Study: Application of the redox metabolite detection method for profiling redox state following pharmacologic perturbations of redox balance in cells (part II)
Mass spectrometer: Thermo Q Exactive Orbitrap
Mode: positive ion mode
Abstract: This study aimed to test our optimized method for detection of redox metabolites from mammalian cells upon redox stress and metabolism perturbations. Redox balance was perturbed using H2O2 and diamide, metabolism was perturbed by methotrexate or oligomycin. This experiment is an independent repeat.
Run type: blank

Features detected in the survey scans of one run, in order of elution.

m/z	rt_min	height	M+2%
146.117	9.79	2.8e4	-
111.117	9.79	2.6e4	-
204.942	9.79	2.5e4	-
183.138	9.79	2.3e4	-
177.148	9.83	3.6e4	-
758.218	9.83	3.1e4	-
144.065	9.83	2.9e4	-
398.871	9.83	2.6e4	-
220.990	9.83	2.5e4	-
157.097	9.83	2.5e4	-
289.248	9.83	2.4e4	-
229.199	9.83	2.2e4	-
214.253	9.83	2.2e4	-
121.958	9.87	2.8e4	-
190.050	9.87	2.3e4	-
194.154	9.90	3.4e4	-
138.055	9.90	2.8e4	-
113.060	9.90	2.6e4	-
429.277	9.90	2.3e4	-
213.185	9.90	2.2e4	-
195.088	9.90	1.8e4	-
197.153	9.94	4.0e4	-
89.060	9.94	3.6e4	-
147.171	9.94	3.4e4	-
228.933	9.94	3.3e4	-
156.990	9.94	2.6e4	-
314.146	9.94	2.2e4	-
252.122	9.98	3.0e4	-
245.935	9.98	2.2e4	-
237.987	10.01	3.7e4	-
194.140	10.01	3.4e4	-
272.258	10.01	3.1e4	-
368.896	10.01	3.0e4	-
140.004	10.01	2.8e4	-
201.972	10.01	2.7e4	-
212.938	10.01	2.6e4	-
186.912	10.01	2.4e4	-
444.331	10.05	4.0e4	-
277.179	10.05	4.0e4	-
179.996	10.05	3.6e4	-
550.216	10.05	3.2e4	-
123.080	10.05	3.1e4	-
242.114	10.05	2.9e4	-
185.153	10.05	2.8e4	-
685.200	10.05	2.8e4	-
122.970	10.05	2.4e4	-
221.920	10.05	2.1e4	-
193.094	10.05	2.0e4	-
464.143	10.08	4.1e4	-
246.931	10.08	2.2e4	-
244.902	10.08	2.2e4	-
221.986	10.08	2.1e4	-
416.869	10.12	3.2e4	-
135.080	10.12	3.2e4	-
100.075	10.12	3.2e4	-
256.263	10.12	3.1e4	-
180.102	10.12	3.0e4	-
127.075	10.12	2.7e4	-
223.180	10.12	2.6e4	-
227.937	10.12	2.2e4	-
218.955	10.16	4.1e4	-
207.159	10.16	4.1e4	-
155.118	10.16	4.0e4	-
186.149	10.16	3.3e4	-
360.361	10.16	3.3e4	-
358.294	10.16	3.2e4	-
84.081	10.16	3.1e4	-
143.039	10.16	3.0e4	-
113.059	10.16	2.8e4	-
233.174	10.16	2.8e4	-
708.508	10.16	2.6e4	-
340.881	10.16	2.6e4	-
73.065	10.16	2.3e4	-
143.154	10.16	2.3e4	-
137.984	10.16	2.3e4	-
144.174	10.16	2.2e4	-
91.054	10.16	2.2e4	-
478.387	10.16	2.1e4	-
230.174	10.19	3.9e4	-
228.934	10.19	3.1e4	-
262.143	10.19	3.1e4	-
290.033	10.19	3.0e4	-
102.091	10.19	2.8e4	-
157.122	10.19	2.8e4	-
283.174	10.19	2.7e4	-
215.094	10.19	2.5e4	-
332.998	10.19	2.4e4	-
257.152	10.23	3.5e4	-
128.070	10.23	3.4e4	-
121.958	10.23	3.1e4	-
477.151	10.23	2.5e4	-
272.258	10.23	2.4e4	-
308.085	10.25	1.6e4	-
261.120	10.27	3.3e4	-
204.087	10.30	3.7e4	-
207.174	10.30	3.7e4	-
157.133	10.30	3.3e4	-
174.123	10.34	3.2e4	-
236.164	10.34	2.7e4	-
185.117	10.34	2.7e4	-
140.004	10.34	2.5e4	-
268.103	10.38	3.9e4	-
84.011	10.38	3.2e4	-
156.102	10.38	2.4e4	-
186.145	10.41	3.2e4	-
141.138	10.41	3.0e4	-
194.140	10.41	2.6e4	-
283.174	10.41	2.6e4	-
136.075	10.41	2.6e4	-
285.181	10.41	2.4e4	-
182.190	10.41	1.9e4	-
212.084	10.45	4.1e4	-
280.162	10.45	3.4e4	-
224.164	10.45	2.9e4	-
326.883	10.45	2.7e4	-
289.273	10.45	2.4e4	-
121.101	10.45	2.2e4	-
137.984	10.45	1.8e4	-
582.271	10.49	4.1e4	-
560.469	10.49	3.7e4	-
98.984	10.49	3.6e4	-
213.159	10.49	3.5e4	-
214.180	10.49	3.3e4	-
464.143	10.49	3.2e4	-
223.954	10.49	3.2e4	-
156.138	10.49	3.1e4	-
212.938	10.49	3.1e4	-
166.975	10.49	3.0e4	-
253.179	10.49	3.0e4	-
195.138	10.49	2.9e4	-
102.091	10.49	2.8e4	-
244.902	10.49	2.8e4	-
142.086	10.49	2.8e4	-
432.386	10.49	2.7e4	-
366.875	10.49	2.4e4	-
296.925	10.49	2.3e4	-
201.159	10.49	2.2e4	-
146.212	10.49	2.2e4	-
221.986	10.49	2.0e4	-
304.175	10.52	3.8e4	-
256.263	10.52	3.3e4	-
153.127	10.52	3.2e4	-
492.403	10.52	3.1e4	-
236.164	10.52	3.0e4	-
708.509	10.52	2.8e4	-
244.117	10.52	2.6e4	-
440.266	10.52	2.6e4	-
191.127	10.52	2.5e4	-
169.086	10.52	2.3e4	-
322.294	10.52	2.3e4	-
217.107	10.52	2.2e4	-
228.122	10.52	2.1e4	-
89.060	10.56	3.6e4	-
178.035	10.56	3.3e4	-
314.146	10.56	2.7e4	-
336.104	10.56	2.6e4	-
398.871	10.60	3.3e4	-
109.101	10.60	2.5e4	-
232.979	10.63	3.3e4	-
83.014	10.63	2.9e4	-
218.895	10.63	2.2e4	-
130.086	10.63	1.9e4	-
197.153	10.67	4.2e4	-
365.206	10.67	3.6e4	-
612.180	10.67	3.6e4	-
207.174	10.67	3.4e4	-
158.081	10.67	3.3e4	-
350.325	10.67	2.5e4	-
172.958	10.67	2.5e4	-
314.048	10.67	2.2e4	-
123.080	10.67	1.9e4	-
228.934	10.70	3.1e4	-
142.086	10.70	3.0e4	-
165.067	10.70	2.9e4	-
125.096	10.74	4.1e4	-
201.159	10.74	3.3e4	-
135.080	10.74	3.2e4	-
290.034	10.74	2.9e4	-
127.075	10.74	2.6e4	-
276.179	10.74	2.6e4	-
236.112	10.74	2.5e4	-
159.065	10.74	2.5e4	-
198.123	10.74	2.2e4	-
213.094	10.78	3.7e4	-
263.146	10.78	3.6e4	-
256.175	10.78	3.5e4	-
460.268	10.78	3.3e4	-
445.119	10.78	3.2e4	-
336.325	10.78	3.2e4	-
115.123	10.78	3.1e4	-
275.175	10.78	3.1e4	-
492.403	10.78	2.8e4	-
392.854	10.78	2.6e4	-
367.294	10.78	2.6e4	-
440.266	10.78	2.5e4	-
708.509	10.78	2.4e4	-
226.097	10.78	2.3e4	-
371.315	10.78	2.2e4	-
180.102	10.81	3.4e4	-
326.883	10.81	3.0e4	-
